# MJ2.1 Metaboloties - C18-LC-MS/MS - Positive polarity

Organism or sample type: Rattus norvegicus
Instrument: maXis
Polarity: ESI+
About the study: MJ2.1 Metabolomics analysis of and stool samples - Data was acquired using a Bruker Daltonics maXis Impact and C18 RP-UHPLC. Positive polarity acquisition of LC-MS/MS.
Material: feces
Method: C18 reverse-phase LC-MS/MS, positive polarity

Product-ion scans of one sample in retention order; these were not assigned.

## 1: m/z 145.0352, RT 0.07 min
56.965 / 0.052, 84.960 / 1.000, 97.008 / 0.072, 102.970 / 0.333, 120.981 / 0.234, 121.966 / 0.075, 122.019 / 0.833, 138.992 / 0.031

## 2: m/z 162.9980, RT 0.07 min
80.945 / 0.103, 84.960 / 0.448, 98.956 / 0.036, 102.970 / 0.135, 105.034 / 0.038, 115.970 / 0.033, 116.966 / 0.491, 120.981 / 0.102, 134.013 / 0.032, 139.982 / 1.000, 140.030 / 0.191, 140.983 / 0.046

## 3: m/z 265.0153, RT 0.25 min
80.948 / 0.161, 82.945 / 0.256, 112.896 / 0.220, 122.071 / 0.757, 144.048 / 0.201, 190.989 / 0.088, 200.973 / 0.090, 218.984 / 1.000, 219.985 / 0.115, 242.000 / 0.066

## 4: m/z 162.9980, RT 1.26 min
75.026 / 0.033, 80.945 / 0.109, 84.960 / 0.438, 98.956 / 0.041, 102.970 / 0.124, 105.033 / 0.036, 115.970 / 0.038, 116.966 / 0.521, 120.981 / 0.079, 138.985 / 0.051, 139.982 / 1.000, 140.030 / 0.172, 140.983 / 0.039

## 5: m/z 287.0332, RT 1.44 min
86.097 / 0.046, 116.071 / 0.045, 130.937 / 0.047, 238.039 / 0.193, 246.008 / 0.058, 256.049 / 0.154, 264.017 / 0.530, 268.805 / 0.042, 282.028 / 1.000

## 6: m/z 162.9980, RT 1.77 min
80.945 / 0.122, 84.960 / 0.427, 98.956 / 0.044, 102.970 / 0.138, 105.033 / 0.041, 116.966 / 0.526, 120.981 / 0.088, 134.013 / 0.038, 138.986 / 0.043, 139.982 / 1.000, 140.030 / 0.182, 140.982 / 0.046

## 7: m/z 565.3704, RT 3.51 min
58.056 / 0.023, 59.969 / 0.024, 86.097 / 0.071, 117.965 / 0.029, 121.842 / 0.032, 180.101 / 0.039, 278.713 / 0.037, 311.150 / 0.032, 341.294 / 0.039, 342.397 / 0.033, 365.228 / 0.032, 379.247 / 0.050, 565.375 / 1.000

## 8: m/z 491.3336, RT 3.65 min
55.055 / 0.040, 81.070 / 0.077, 86.097 / 0.047, 95.085 / 0.050, 97.065 / 0.050, 107.085 / 0.069, 109.101 / 0.116, 119.086 / 0.046, 126.091 / 0.061, 133.101 / 0.044, 145.102 / 0.041, 180.103 / 0.052, 196.896 / 0.038, 202.084 / 0.053, 238.964 / 0.039, 411.252 / 0.040, 473.242 / 0.040, 491.340 / 1.000

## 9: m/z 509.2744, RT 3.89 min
144.081 / 0.309, 168.102 / 0.137, 180.102 / 1.000, 181.105 / 0.035, 217.097 / 0.109, 293.185 / 0.076, 305.185 / 0.073

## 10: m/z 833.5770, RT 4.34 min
66.072 / 0.032, 159.116 / 0.051, 161.133 / 0.035, 181.124 / 0.036, 307.240 / 0.045, 335.236 / 0.181, 353.247 / 0.775, 354.253 / 0.080, 355.263 / 0.135, 371.258 / 1.000, 372.262 / 0.086, 373.270 / 0.054, 375.842 / 0.042, 389.268 / 0.199, 407.278 / 0.053, 747.114 / 0.040

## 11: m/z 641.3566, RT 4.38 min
96.909 / 0.082, 148.074 / 0.075, 150.091 / 0.354, 166.086 / 0.154, 168.102 / 0.104, 180.102 / 0.126, 187.876 / 0.070, 210.113 / 0.130, 252.758 / 0.080, 259.180 / 0.075, 273.160 / 0.106, 275.174 / 0.077, 291.169 / 1.000, 292.171 / 0.128, 293.186 / 0.120, 301.153 / 0.101, 355.259 / 0.111, 363.121 / 0.107

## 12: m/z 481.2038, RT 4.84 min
75.027 / 0.077, 109.101 / 0.034, 317.178 / 0.355, 335.189 / 1.000, 336.192 / 0.099, 353.201 / 0.301, 358.205 / 0.044, 409.271 / 0.060, 410.277 / 0.044, 427.279 / 0.052

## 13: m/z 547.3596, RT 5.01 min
97.125 / 0.022, 99.043 / 0.029, 133.156 / 0.025, 140.068 / 0.107, 309.724 / 0.023, 429.208 / 0.039, 445.205 / 0.085, 447.220 / 0.032, 469.810 / 0.028, 506.257 / 0.050, 529.346 / 0.153, 547.366 / 1.000

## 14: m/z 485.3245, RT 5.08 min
69.070 / 0.286, 81.070 / 0.464, 93.070 / 0.242, 95.086 / 1.000, 103.039 / 0.233, 109.101 / 0.478, 121.101 / 0.351, 133.101 / 0.386, 145.101 / 0.316, 159.116 / 0.325, 163.112 / 0.286, 173.133 / 0.278, 191.179 / 0.383, 277.142 / 0.297, 395.294 / 0.462, 414.309 / 0.327, 431.314 / 0.372, 467.316 / 0.376

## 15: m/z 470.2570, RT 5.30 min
93.070 / 0.037, 109.101 / 0.033, 153.090 / 0.041, 291.195 / 0.069, 381.279 / 0.052, 399.289 / 0.151, 429.231 / 0.247, 447.242 / 1.000, 448.246 / 0.123, 465.252 / 0.039

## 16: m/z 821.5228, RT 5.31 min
413.268 / 0.095, 429.231 / 0.248, 430.234 / 0.088, 447.242 / 1.000, 448.245 / 0.482, 449.248 / 0.125, 465.254 / 0.038, 821.519 / 0.075

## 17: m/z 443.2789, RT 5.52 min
69.070 / 0.029, 81.070 / 0.075, 95.086 / 0.076, 107.086 / 0.065, 109.101 / 0.140, 121.102 / 0.085, 135.117 / 0.029, 145.102 / 0.046, 149.096 / 0.239, 150.100 / 0.050, 159.118 / 0.061, 161.134 / 0.059, 175.149 / 0.029, 189.128 / 0.077, 407.261 / 0.082, 425.269 / 0.074, 425.307 / 0.041, 443.282 / 1.000

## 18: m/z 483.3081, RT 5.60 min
56.971 / 0.463, 69.070 / 0.577, 81.070 / 1.000, 93.070 / 0.652, 95.085 / 0.574, 107.086 / 0.617, 109.101 / 0.821, 149.096 / 0.728, 190.182 / 0.497, 259.102 / 0.549, 293.803 / 0.561

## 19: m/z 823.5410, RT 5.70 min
395.228 / 0.048, 413.237 / 0.353, 431.252 / 0.992, 432.257 / 0.102, 449.258 / 1.000, 450.262 / 0.105, 467.268 / 0.166, 627.396 / 0.032, 823.544 / 0.159

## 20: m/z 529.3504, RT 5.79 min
171.850 / 0.056, 209.018 / 0.055, 411.200 / 0.214, 429.209 / 0.087, 493.328 / 0.076, 511.342 / 0.123, 529.357 / 1.000

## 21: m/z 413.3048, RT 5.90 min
69.070 / 0.241, 81.070 / 0.267, 83.086 / 0.292, 93.070 / 0.139, 95.086 / 0.318, 107.086 / 0.269, 109.101 / 0.154, 111.080 / 0.121, 145.101 / 0.146, 147.117 / 0.322, 149.133 / 0.139, 161.132 / 0.113, 173.132 / 0.127, 187.148 / 0.125, 211.149 / 0.125, 255.210 / 0.139, 395.293 / 0.472, 413.309 / 1.000

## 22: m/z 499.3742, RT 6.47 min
56.068 / 0.086, 83.048 / 0.103, 95.085 / 0.138, 223.047 / 0.115, 267.099 / 0.101, 313.832 / 0.098, 327.279 / 0.104, 347.256 / 1.000, 431.241 / 0.140

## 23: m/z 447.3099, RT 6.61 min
69.070 / 0.323, 81.070 / 0.216, 83.086 / 0.234, 93.070 / 0.214, 95.085 / 0.272, 107.085 / 0.221, 109.101 / 0.368, 123.117 / 0.211, 149.096 / 1.000, 149.132 / 0.351, 151.076 / 0.376, 189.126 / 0.216, 201.127 / 0.309, 299.165 / 0.239, 383.293 / 0.304, 411.289 / 0.300, 429.299 / 0.422, 447.305 / 0.626

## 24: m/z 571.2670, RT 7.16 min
62.885 / 0.057, 89.060 / 0.090, 126.943 / 0.105, 418.346 / 0.078, 468.322 / 0.084, 491.312 / 0.156, 571.267 / 1.000

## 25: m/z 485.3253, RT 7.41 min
60.895 / 0.039, 65.065 / 0.041, 89.059 / 0.060, 171.891 / 0.045, 187.036 / 0.215, 321.276 / 0.210, 363.750 / 0.048, 439.845 / 0.052, 459.372 / 0.050, 485.319 / 1.000

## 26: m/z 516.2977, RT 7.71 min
59.940 / 0.040, 141.070 / 0.059, 251.046 / 0.083, 264.078 / 0.057, 307.108 / 0.119, 363.176 / 0.095, 455.246 / 0.458, 456.261 / 0.220, 457.260 / 1.000, 458.261 / 0.112, 475.268 / 0.080

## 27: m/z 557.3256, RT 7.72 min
80.948 / 0.043, 129.905 / 0.035, 216.807 / 0.037, 227.057 / 0.052, 271.327 / 0.035, 339.163 / 0.042, 455.246 / 0.396, 457.260 / 1.000, 458.263 / 0.138, 475.269 / 0.077, 491.266 / 0.046, 493.282 / 0.057, 521.330 / 0.040

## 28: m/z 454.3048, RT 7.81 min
70.987 / 0.021, 100.966 / 0.019, 158.034 / 0.044, 319.261 / 0.137, 454.302 / 1.000

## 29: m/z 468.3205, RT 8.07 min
172.050 / 0.060, 173.057 / 0.011, 213.088 / 0.025, 319.260 / 0.150, 320.262 / 0.005, 468.321 / 1.000

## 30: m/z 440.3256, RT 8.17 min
58.082 / 0.034, 87.044 / 0.051, 107.088 / 0.034, 125.946 / 0.033, 158.034 / 0.141, 440.327 / 1.000

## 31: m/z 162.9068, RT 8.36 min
105.033 / 1.000, 113.964 / 0.650, 122.071 / 0.661

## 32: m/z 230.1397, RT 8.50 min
55.060 / 0.049, 66.929 / 0.055, 118.949 / 0.080, 119.958 / 0.079, 120.965 / 0.113, 121.973 / 0.675, 136.960 / 0.105, 143.981 / 0.127, 148.087 / 0.077, 149.081 / 0.077, 165.962 / 0.530, 175.893 / 0.060, 184.889 / 0.260, 218.898 / 0.066, 230.141 / 1.000
